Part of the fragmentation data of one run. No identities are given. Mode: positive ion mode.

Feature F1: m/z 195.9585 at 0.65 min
Mz 80.0497 Int 0.042; Mz 93.0699 Int 0.103; Mz 136.0473 Int 0.073; Mz 136.0755 Int 0.041; Mz 150.0916 Int 0.041; Mz 154.9315 Int 0.045; Mz 172.9422 Int 0.562; Mz 178.0861 Int 0.059; Mz 190.9531 Int 1.000; Mz 195.9582 Int 0.057

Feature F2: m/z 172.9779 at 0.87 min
Mz 105.0031 Int 0.075; Mz 131.0191 Int 0.071; Mz 134.9988 Int 0.399; Mz 144.9831 Int 0.064; Mz 145.0345 Int 0.098; Mz 153.0093 Int 0.219; Mz 162.9938 Int 1.000; Mz 163.0256 Int 0.047; Mz 172.9777 Int 0.068

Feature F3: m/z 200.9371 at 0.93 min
Mz 84.9597 Int 0.090; Mz 116.9883 Int 0.104; Mz 134.9988 Int 0.470; Mz 153.0095 Int 0.143; Mz 162.9938 Int 0.458; Mz 172.9780 Int 0.076; Mz 190.9886 Int 1.000

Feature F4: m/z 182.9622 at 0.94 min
Mz 116.9882 Int 0.099; Mz 134.9988 Int 1.000; Mz 144.9830 Int 0.075; Mz 153.0094 Int 0.542; Mz 162.9938 Int 0.940; Mz 172.9779 Int 0.068

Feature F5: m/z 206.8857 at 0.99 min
Mz 104.1069 Int 0.695; Mz 122.9244 Int 1.000

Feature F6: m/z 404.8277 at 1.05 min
Mz 122.9244 Int 1.000; Mz 207.0145 Int 0.174; Mz 222.9885 Int 0.074; Mz 236.9048 Int 0.358; Mz 253.0070 Int 0.101; Mz 273.9355 Int 0.074; Mz 274.9885 Int 0.098; Mz 289.0242 Int 0.129; Mz 290.0265 Int 0.076; Mz 290.9630 Int 0.276; Mz 325.0470 Int 0.154; Mz 330.9683 Int 0.089; Mz 353.0437 Int 0.041; Mz 377.0095 Int 0.102

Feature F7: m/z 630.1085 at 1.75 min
Mz 175.9766 Int 0.121; Mz 199.9766 Int 0.354; Mz 217.9871 Int 0.125; Mz 227.9719 Int 0.111; Mz 235.9971 Int 0.099; Mz 253.9866 Int 0.181; Mz 263.9924 Int 0.386; Mz 265.0002 Int 0.097; Mz 306.0027 Int 0.326; Mz 318.0030 Int 0.260; Mz 348.0505 Int 0.442; Mz 364.0088 Int 0.471; Mz 394.0558 Int 1.000; Mz 438.0453 Int 0.507

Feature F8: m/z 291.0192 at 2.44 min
Mz 103.0240 Int 1.000; Mz 121.0346 Int 0.432; Mz 129.0396 Int 0.274; Mz 131.0190 Int 0.541; Mz 147.0139 Int 0.302; Mz 147.0503 Int 0.164; Mz 157.0347 Int 0.883; Mz 173.0296 Int 0.586; Mz 175.0451 Int 0.231; Mz 185.0296 Int 0.175; Mz 201.0244 Int 0.409; Mz 229.0195 Int 0.686; Mz 273.0090 Int 0.286; Mz 291.0195 Int 0.168

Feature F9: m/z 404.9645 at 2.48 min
Mz 100.9911 Int 0.173; Mz 119.0018 Int 0.129; Mz 144.9809 Int 0.111; Mz 146.9964 Int 0.110; Mz 162.9917 Int 0.160; Mz 165.0071 Int 0.181; Mz 172.9756 Int 0.119; Mz 190.9864 Int 0.529; Mz 208.9971 Int 1.000; Mz 242.9482 Int 0.098; Mz 270.9429 Int 0.261; Mz 288.9534 Int 0.701; Mz 288.9865 Int 0.205; Mz 306.9967 Int 0.337

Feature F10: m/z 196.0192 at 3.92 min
Mz 81.0336 Int 0.085; Mz 93.0697 Int 0.050; Mz 109.0284 Int 0.050; Mz 136.9310 Int 0.045; Mz 150.0547 Int 0.046; Mz 154.9418 Int 0.166; Mz 168.0060 Int 0.070; Mz 172.9528 Int 1.000; Mz 177.0112 Int 0.084; Mz 190.9256 Int 0.146; Mz 190.9653 Int 0.352; Mz 196.0196 Int 0.076

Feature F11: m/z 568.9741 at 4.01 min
Mz 154.9416 Int 0.141; Mz 172.9523 Int 0.603; Mz 190.9628 Int 0.268; Mz 228.9784 Int 0.165; Mz 237.0282 Int 0.202; Mz 298.9839 Int 0.173; Mz 308.9441 Int 0.278; Mz 316.9943 Int 0.958; Mz 335.0047 Int 1.000; Mz 373.0207 Int 0.434; Mz 378.9504 Int 0.560; Mz 391.0315 Int 0.552; Mz 396.9608 Int 0.287; Mz 470.9974 Int 0.531

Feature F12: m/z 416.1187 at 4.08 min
Mz 150.0549 Int 0.062; Mz 237.9419 Int 0.164; Mz 238.9321 Int 0.118; Mz 255.9523 Int 0.207; Mz 256.9399 Int 1.000; Mz 300.8843 Int 0.133; Mz 318.8961 Int 0.410; Mz 335.9176 Int 0.117; Mz 336.9066 Int 0.922

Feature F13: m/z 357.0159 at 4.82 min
Mz 84.9597 Int 0.266; Mz 98.9753 Int 0.204; Mz 116.9859 Int 0.203; Mz 143.0015 Int 0.312; Mz 149.0121 Int 0.365; Mz 161.0121 Int 0.529; Mz 162.9914 Int 0.243; Mz 182.9964 Int 0.152; Mz 201.0069 Int 0.294; Mz 264.9685 Int 0.319; Mz 282.9789 Int 1.000; Mz 296.9941 Int 0.190; Mz 300.9893 Int 0.562; Mz 357.0163 Int 0.947

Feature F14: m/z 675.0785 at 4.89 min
Mz 143.0016 Int 0.049; Mz 149.0121 Int 0.077; Mz 161.0121 Int 0.064; Mz 182.9965 Int 0.040; Mz 201.0069 Int 0.074; Mz 264.9685 Int 0.102; Mz 282.9790 Int 0.330; Mz 296.9946 Int 0.060; Mz 300.9893 Int 0.169; Mz 339.0056 Int 0.043; Mz 357.0163 Int 0.812; Mz 375.0269 Int 1.000; Mz 449.0636 Int 0.090; Mz 565.0212 Int 0.067

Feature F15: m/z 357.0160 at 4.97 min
Mz 84.9598 Int 0.292; Mz 98.9753 Int 0.205; Mz 116.9859 Int 0.189; Mz 143.0016 Int 0.325; Mz 144.9809 Int 0.185; Mz 149.0122 Int 0.345; Mz 161.0122 Int 0.491; Mz 162.9914 Int 0.248; Mz 201.0069 Int 0.296; Mz 264.9686 Int 0.303; Mz 282.9791 Int 1.000; Mz 296.9950 Int 0.157; Mz 300.9895 Int 0.543; Mz 357.0164 Int 0.948

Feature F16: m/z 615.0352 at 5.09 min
Mz 84.9598 Int 0.175; Mz 116.9859 Int 0.109; Mz 134.9964 Int 0.218; Mz 143.0015 Int 0.445; Mz 161.0122 Int 1.000; Mz 179.0227 Int 0.140; Mz 186.9913 Int 0.241; Mz 205.0020 Int 0.485; Mz 223.0125 Int 0.310; Mz 248.9916 Int 0.280; Mz 267.0020 Int 0.248; Mz 317.0176 Int 0.139; Mz 404.9977 Int 0.474; Mz 423.0082 Int 0.398

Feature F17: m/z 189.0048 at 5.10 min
Mz 89.0072 Int 0.163; Mz 98.0124 Int 0.506; Mz 101.9967 Int 0.282; Mz 107.0176 Int 0.077; Mz 111.0020 Int 1.000; Mz 120.0073 Int 0.367; Mz 133.0173 Int 0.080; Mz 134.0047 Int 0.158; Mz 143.0102 Int 0.124; Mz 156.9971 Int 0.210; Mz 158.9961 Int 0.104; Mz 161.0121 Int 0.108; Mz 162.9913 Int 0.084; Mz 177.0070 Int 0.289

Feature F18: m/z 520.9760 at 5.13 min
Mz 84.9598 Int 0.168; Mz 134.9964 Int 0.174; Mz 143.0016 Int 0.411; Mz 161.0122 Int 1.000; Mz 177.0070 Int 0.128; Mz 186.9915 Int 0.200; Mz 205.0020 Int 0.458; Mz 223.0125 Int 0.340; Mz 248.9918 Int 0.357; Mz 267.0018 Int 0.352; Mz 328.9490 Int 0.118; Mz 346.9596 Int 0.218; Mz 404.9977 Int 0.335; Mz 423.0079 Int 0.209

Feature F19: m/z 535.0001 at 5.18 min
Mz 84.9597 Int 0.161; Mz 134.9963 Int 0.204; Mz 143.0015 Int 0.366; Mz 161.0121 Int 1.000; Mz 179.0227 Int 0.137; Mz 186.9678 Int 0.339; Mz 186.9915 Int 0.243; Mz 204.9788 Int 0.188; Mz 205.0021 Int 0.515; Mz 223.0127 Int 0.310; Mz 248.9917 Int 0.313; Mz 267.0023 Int 0.266; Mz 404.9979 Int 0.366; Mz 423.0081 Int 0.261

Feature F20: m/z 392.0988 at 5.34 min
Mz 141.0004 Int 0.134; Mz 149.0235 Int 0.089; Mz 184.0403 Int 0.241; Mz 213.0217 Int 0.054; Mz 217.9712 Int 0.045; Mz 230.0459 Int 1.000; Mz 392.0986 Int 0.510

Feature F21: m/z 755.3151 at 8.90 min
Mz 279.0758 Int 0.112; Mz 281.0918 Int 0.092; Mz 295.1072 Int 0.159; Mz 309.0867 Int 0.093; Mz 315.0970 Int 0.200; Mz 325.1181 Int 0.097; Mz 341.1133 Int 0.289; Mz 368.1006 Int 0.400; Mz 369.1084 Int 0.869; Mz 387.1190 Int 0.261; Mz 400.1269 Int 0.157; Mz 401.1346 Int 0.493; Mz 534.1876 Int 0.134; Mz 566.2136 Int 1.000

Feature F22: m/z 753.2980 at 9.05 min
Mz 251.0814 Int 0.224; Mz 253.0969 Int 0.112; Mz 279.0762 Int 0.267; Mz 280.0838 Int 0.226; Mz 281.0918 Int 0.291; Mz 336.0740 Int 0.090; Mz 382.1161 Int 0.341; Mz 383.1241 Int 0.564; Mz 413.1346 Int 1.000; Mz 414.1422 Int 0.605; Mz 415.1506 Int 0.117; Mz 548.2026 Int 0.234; Mz 580.2291 Int 0.195; Mz 596.2241 Int 0.163

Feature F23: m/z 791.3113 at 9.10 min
Mz 314.0632 Int 0.102; Mz 332.0766 Int 0.628; Mz 361.1162 Int 0.283; Mz 376.0671 Int 0.147; Mz 377.0745 Int 0.079; Mz 383.1222 Int 0.075; Mz 404.0980 Int 0.106; Mz 405.1060 Int 1.000; Mz 436.1248 Int 0.090; Mz 437.1326 Int 0.336; Mz 602.2115 Int 0.506; Mz 634.2378 Int 0.132; Mz 759.2847 Int 0.093; Mz 791.3116 Int 0.445

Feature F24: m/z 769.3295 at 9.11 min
Mz 138.0914 Int 0.079; Mz 166.0864 Int 0.074; Mz 220.0972 Int 0.100; Mz 280.0840 Int 0.134; Mz 281.0915 Int 0.179; Mz 336.0733 Int 0.081; Mz 355.1301 Int 0.077; Mz 382.1161 Int 0.323; Mz 383.1240 Int 0.709; Mz 401.1343 Int 0.228; Mz 414.1423 Int 0.195; Mz 415.1502 Int 0.359; Mz 548.2021 Int 0.102; Mz 580.2293 Int 1.000

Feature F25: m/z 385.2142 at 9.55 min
Mz 79.0544 Int 0.511; Mz 81.0700 Int 1.000; Mz 91.0542 Int 0.667; Mz 93.0699 Int 0.579; Mz 95.0855 Int 0.536; Mz 105.0699 Int 0.753; Mz 107.0855 Int 0.483; Mz 119.0856 Int 0.716; Mz 131.0855 Int 0.466; Mz 133.1012 Int 0.784; Mz 145.1013 Int 0.534; Mz 147.1169 Int 0.433; Mz 275.2003 Int 0.991; Mz 385.2164 Int 0.871

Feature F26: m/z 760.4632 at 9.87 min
Mz 118.0652 Int 0.062; Mz 162.0915 Int 0.079; Mz 163.0387 Int 0.036; Mz 163.0989 Int 0.034; Mz 202.1590 Int 0.034; Mz 230.1540 Int 0.253; Mz 280.2636 Int 0.061; Mz 292.1904 Int 0.805; Mz 510.2695 Int 0.046; Mz 760.4644 Int 1.000

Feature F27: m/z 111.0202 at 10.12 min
Mz 87.0041 Int 0.085; Mz 88.0043 Int 1.000; Mz 97.0095 Int 0.590

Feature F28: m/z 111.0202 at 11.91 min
Mz 87.0041 Int 0.045; Mz 88.0043 Int 1.000; Mz 97.0096 Int 0.584

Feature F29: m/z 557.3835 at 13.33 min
Mz 79.0544 Int 0.351; Mz 81.0700 Int 0.533; Mz 91.0542 Int 0.307; Mz 93.0699 Int 0.493; Mz 95.0855 Int 0.409; Mz 105.0700 Int 0.333; Mz 107.0855 Int 0.287; Mz 119.0856 Int 0.374; Mz 131.0855 Int 0.358; Mz 145.1011 Int 0.326; Mz 159.1169 Int 0.277; Mz 465.3359 Int 0.290; Mz 539.3729 Int 1.000; Mz 557.3795 Int 0.537

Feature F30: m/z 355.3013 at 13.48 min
Mz 81.0701 Int 0.669; Mz 93.0700 Int 0.337; Mz 95.0492 Int 0.386; Mz 95.0856 Int 0.666; Mz 105.0700 Int 0.292; Mz 107.0856 Int 0.362; Mz 109.1012 Int 0.529; Mz 119.0857 Int 0.314; Mz 121.1013 Int 0.391; Mz 123.1168 Int 0.334; Mz 135.1169 Int 0.282; Mz 163.0391 Int 0.481; Mz 337.2901 Int 0.305; Mz 355.3018 Int 1.000

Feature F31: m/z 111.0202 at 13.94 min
Mz 87.0042 Int 0.082; Mz 88.0043 Int 1.000; Mz 97.0096 Int 0.640

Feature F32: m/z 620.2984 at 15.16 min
Mz 433.2386 Int 0.062; Mz 445.2009 Int 0.030; Mz 459.2173 Int 0.433; Mz 460.2244 Int 0.088; Mz 461.2341 Int 0.071; Mz 473.2365 Int 0.036; Mz 519.2360 Int 0.173; Mz 533.2523 Int 0.037; Mz 545.2552 Int 0.024; Mz 560.2803 Int 0.044; Mz 561.2855 Int 0.266; Mz 588.2742 Int 0.100; Mz 605.2713 Int 0.029; Mz 620.2997 Int 1.000

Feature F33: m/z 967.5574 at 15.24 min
Mz 85.0284 Int 0.106; Mz 97.0285 Int 0.214; Mz 109.1014 Int 0.055; Mz 216.8108 Int 0.058; Mz 397.3379 Int 0.057; Mz 405.1364 Int 0.062; Mz 549.2635 Int 0.055; Mz 659.3647 Int 0.077; Mz 967.5579 Int 1.000

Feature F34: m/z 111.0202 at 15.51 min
Mz 87.0041 Int 0.043; Mz 88.0043 Int 1.000; Mz 97.0096 Int 0.683; Mz 106.0148 Int 0.041

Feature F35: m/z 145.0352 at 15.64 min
Mz 97.0076 Int 0.175; Mz 99.0440 Int 0.147; Mz 121.9661 Int 0.414; Mz 122.0192 Int 1.000

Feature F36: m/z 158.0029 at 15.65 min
Mz 78.9972 Int 0.084; Mz 97.0076 Int 0.716; Mz 106.9919 Int 0.324; Mz 112.1121 Int 0.055; Mz 125.0025 Int 1.000

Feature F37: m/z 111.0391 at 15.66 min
Mz 79.0181 Int 0.044; Mz 87.0041 Int 0.081; Mz 88.0043 Int 1.000; Mz 97.0095 Int 0.611

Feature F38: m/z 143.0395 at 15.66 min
Mz 70.0128 Int 0.111; Mz 78.9973 Int 0.051; Mz 79.0180 Int 0.709; Mz 88.0232 Int 0.410; Mz 97.0076 Int 0.463; Mz 102.0129 Int 0.053; Mz 120.0236 Int 1.000

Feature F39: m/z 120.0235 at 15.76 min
Mz 78.9307 Int 0.054; Mz 78.9972 Int 0.108; Mz 97.0076 Int 1.000; Mz 102.0129 Int 0.056; Mz 102.0913 Int 0.218; Mz 120.0236 Int 0.896

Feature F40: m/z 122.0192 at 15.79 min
Mz 70.0128 Int 0.115; Mz 78.9971 Int 0.055; Mz 79.0180 Int 0.964; Mz 80.9314 Int 0.088; Mz 88.0232 Int 0.492; Mz 97.0076 Int 0.390; Mz 98.9416 Int 0.043; Mz 99.0034 Int 0.043; Mz 116.9661 Int 0.054; Mz 122.0192 Int 1.000

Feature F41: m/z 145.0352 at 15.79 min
Mz 71.0494 Int 0.044; Mz 97.0076 Int 0.169; Mz 99.0440 Int 0.177; Mz 121.9661 Int 0.272; Mz 122.0192 Int 1.000

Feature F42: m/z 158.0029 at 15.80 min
Mz 78.9972 Int 0.083; Mz 97.0076 Int 0.753; Mz 106.9920 Int 0.320; Mz 112.0757 Int 0.045; Mz 112.1120 Int 0.048; Mz 125.0025 Int 1.000

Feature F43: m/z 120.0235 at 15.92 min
Mz 78.9972 Int 0.120; Mz 97.0076 Int 1.000; Mz 102.0131 Int 0.058; Mz 102.0913 Int 0.125; Mz 120.0236 Int 0.923

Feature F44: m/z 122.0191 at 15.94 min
Mz 70.0128 Int 0.022; Mz 78.9972 Int 0.043; Mz 79.0180 Int 0.152; Mz 80.9314 Int 0.049; Mz 88.0232 Int 0.102; Mz 97.0076 Int 0.417; Mz 98.9416 Int 0.028; Mz 99.0032 Int 0.035; Mz 104.0084 Int 0.019; Mz 116.9661 Int 0.059; Mz 120.0238 Int 0.026; Mz 122.0192 Int 1.000

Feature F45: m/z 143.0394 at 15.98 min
Mz 78.9971 Int 0.057; Mz 97.0076 Int 0.426; Mz 102.0130 Int 0.054; Mz 120.0236 Int 1.000

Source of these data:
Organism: Solanum lycopersicum
Instrument: Q Exactive
Method: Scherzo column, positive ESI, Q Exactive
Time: 2 days post planting
Material: Seedling
Extract: methanol-water (1:1)
Project: Tomato Endophyte Positive Mode
